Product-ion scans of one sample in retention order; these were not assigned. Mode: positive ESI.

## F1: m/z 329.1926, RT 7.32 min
strong (>30%): 127.087 155.079
medium (5-30%): 98.985 120.062 126.050 128.088 169.131 171.102 175.117 180.117 197.102 197.136 211.131 213.086 227.168 231.098 231.130 272.172

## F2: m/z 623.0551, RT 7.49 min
strong (>30%): 477.990 540.008 558.019
medium (5-30%): 287.945 289.944 290.928 311.945 331.953 333.948 351.961 393.970 413.980 415.973 455.989 457.985 475.992 541.015
weak (<5%): 373.964

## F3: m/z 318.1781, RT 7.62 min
strong (>30%): 143.118
medium (5-30%): 110.073 122.062 124.033 129.106 130.049 143.064 148.057 150.059 158.088 187.911 196.078 208.977 216.159 243.878 250.169 251.105 315.140

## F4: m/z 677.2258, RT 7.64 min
strong (>30%): 145.051 256.181 325.112 344.091 347.100 587.138 596.168 674.320
medium (5-30%): 152.053 316.107 351.182 445.066 453.105 463.194 506.667 527.060 596.127 596.678

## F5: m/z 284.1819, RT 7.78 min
strong (>30%): 197.126 225.122 266.156
medium (5-30%): 98.058 100.077 112.091 115.082 136.072 138.068 155.086 165.064 179.117 185.096 206.124 207.113 208.123 226.134 267.155

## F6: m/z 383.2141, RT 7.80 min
strong (>30%): 175.125 181.096 209.093 341.184
medium (5-30%): 141.062 157.084 158.094 182.099 187.104 197.093 206.082 210.098 218.136 230.123 247.072 255.143 354.155 366.173

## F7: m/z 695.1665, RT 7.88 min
strong (>30%): 136.061 348.073
medium (5-30%): 137.064 349.078 622.011 622.050
weak (<5%): 97.032 350.101 370.036 370.080

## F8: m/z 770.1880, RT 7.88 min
strong (>30%): 136.061 348.068
medium (5-30%): 135.979 349.079 350.088 359.097
weak (<5%): 137.060 189.094 250.079 347.088 378.006 381.096 475.729 491.962 524.174 534.263 542.272 694.338

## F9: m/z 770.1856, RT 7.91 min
strong (>30%): 136.060 348.067
medium (5-30%): 241.030 349.069 556.791
weak (<5%): 135.895 137.065 152.055 203.131 252.092 285.073 392.042 396.666 445.158 512.298 576.199 612.285 662.168

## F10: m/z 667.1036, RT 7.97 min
strong (>30%): 622.029
medium (5-30%): 145.048 163.063 540.014 559.030 621.940 623.031
weak (<5%): 151.084 152.057 232.045 289.934 331.984 348.065 475.987 477.980 555.262 558.029 624.031

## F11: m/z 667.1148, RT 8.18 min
strong (>30%): 622.020
medium (5-30%): 621.962 623.026 623.056
weak (<5%): 136.066 208.071 234.128 289.938 321.198 342.160 373.988 393.973 449.111 520.278 540.000 557.997 624.070 626.712

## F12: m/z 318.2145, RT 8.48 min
strong (>30%): 159.115 173.115
medium (5-30%): 110.085 114.089 120.073 120.093 127.068 129.098 130.059 144.110 155.134 158.087 158.102 160.105 173.088 173.139 175.130 217.102

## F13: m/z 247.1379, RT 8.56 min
strong (>30%): 141.066 169.095 181.091 197.093
medium (5-30%): 104.051 113.113 125.071 132.095 138.092 144.097 146.063 152.061 155.117 158.063 182.097 183.103 198.092 201.123

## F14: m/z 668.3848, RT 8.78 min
strong (>30%): 212.103 229.155 440.244
medium (5-30%): 167.084 183.148 184.106 195.073 201.121 211.146 230.156 309.156 326.177 343.194 441.250
weak (<5%): 183.116 197.127 213.117 439.264

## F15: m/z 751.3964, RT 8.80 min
strong (>30%): 233.129 261.123 263.141 326.173 489.237
medium (5-30%): 136.076 166.087 169.133 197.129 209.093 264.143 327.176 360.193 374.171 392.181 461.244 490.237 588.304

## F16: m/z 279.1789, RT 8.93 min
strong (>30%): 120.080
medium (5-30%): 97.061 103.045 103.057 107.059 119.060 120.044 121.084 130.120 136.070 144.080 185.105 197.139 205.089 207.077 229.110 229.139 231.120

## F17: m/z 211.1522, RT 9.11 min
strong (>30%): 138.128 154.073
medium (5-30%): 114.092 139.131 140.049 153.064 155.076 155.154 166.122 167.061 183.150 194.117
weak (<5%): 98.056 126.077 137.063 165.101 166.084 185.073

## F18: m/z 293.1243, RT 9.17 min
strong (>30%): 136.076 165.055
medium (5-30%): 119.050 123.044 137.077 147.042 182.081 247.104 262.097
weak (<5%): 95.052 98.991 135.027 150.084 152.137 183.072 202.087 202.116 221.179

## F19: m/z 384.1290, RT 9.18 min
strong (>30%): 252.072
medium (5-30%): 136.061 162.077 188.054 192.050 206.068 234.062 253.076
weak (<5%): 148.058 193.052 253.119 271.140 368.200 384.124

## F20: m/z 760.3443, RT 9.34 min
strong (>30%): 203.103 213.087 284.126 487.184
medium (5-30%): 185.093 204.106 214.090 247.106 256.130 274.143 486.221 488.189 530.232 558.222
weak (<5%): 238.121 285.127 372.156 559.225

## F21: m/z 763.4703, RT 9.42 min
strong (>30%): 244.128 279.130
medium (5-30%): 147.079 169.132 170.140 183.153 197.132 203.103 227.105 245.134 421.222 440.240 487.179 492.315 520.311 539.256 760.338 761.366

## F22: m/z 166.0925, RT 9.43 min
strong (>30%): 103.053 120.079 124.061 133.011 151.026
medium (5-30%): 97.077 104.055 113.914 121.084 125.069 126.094 131.044 137.076 139.116 149.017 149.042 156.998 161.190

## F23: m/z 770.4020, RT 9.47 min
strong (>30%): 227.104 344.183
medium (5-30%): 199.110 217.131 229.119 245.121 280.128 326.172 345.186 399.204 427.194 471.216 588.305
weak (<5%): 197.092 228.105 247.126 281.131 589.302

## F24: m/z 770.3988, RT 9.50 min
strong (>30%): 217.136 227.102 245.112 344.184
medium (5-30%): 189.119 199.115 218.136 229.123 280.131 326.169 337.217 345.191 379.191 399.199 489.226 498.268 526.265 588.291

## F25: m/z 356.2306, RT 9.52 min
strong (>30%): 129.064 197.128
medium (5-30%): 98.054 100.076 108.056 120.082 130.069 132.104 133.066 141.065 169.098 198.130 202.084 211.118 211.156 217.123 224.083 229.149

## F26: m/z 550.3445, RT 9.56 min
strong (>30%): 183.147 197.125 211.136 229.155 322.173 326.210
medium (5-30%): 116.071 120.080 136.079 184.149 209.093 227.060 230.155 239.131 275.109 281.115 323.178 327.202

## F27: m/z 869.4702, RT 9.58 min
strong (>30%): 344.181
medium (5-30%): 199.105 217.132 227.096 245.117 345.179 379.200 471.220 498.273 526.260 588.303 589.297 659.335
weak (<5%): 218.135 326.160 351.198 380.209 527.279

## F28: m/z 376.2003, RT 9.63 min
strong (>30%): 120.082 183.117
medium (5-30%): 103.056 121.084 131.049 138.095 155.120 166.086 184.115 203.089
weak (<5%): 113.058 120.113 130.066 146.068 149.059 181.100 229.126 242.142

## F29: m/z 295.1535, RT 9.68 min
strong (>30%): 120.080
medium (5-30%): 103.053 113.038 118.069 121.082 130.065 131.073 205.096 222.128 267.143
weak (<5%): 135.097 192.103 204.086 204.101 223.121 232.113 250.116 250.161

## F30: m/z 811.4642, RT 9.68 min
strong (>30%): 169.134 244.130
medium (5-30%): 170.141 229.157 245.139 440.244 469.247 568.315
weak (<5%): 147.078 197.136 211.137 229.120 233.134 372.204 470.256 509.252 540.314 541.325

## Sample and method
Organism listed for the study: Colostethus panamansis
MS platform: maXis
Study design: Bacterial isolates cultured from the skin of Panamanian rocket frogs were extracted and profiled by LC-MS/MS to map metabolites onto a 3D frog model. Isolates come from dorsal and ventral body regions of four frogs. Controls include an R2A medium blank and pure compounds.
Setting: ventral skin
Medium: R2A broth
Extract: ethyl acetate
Study: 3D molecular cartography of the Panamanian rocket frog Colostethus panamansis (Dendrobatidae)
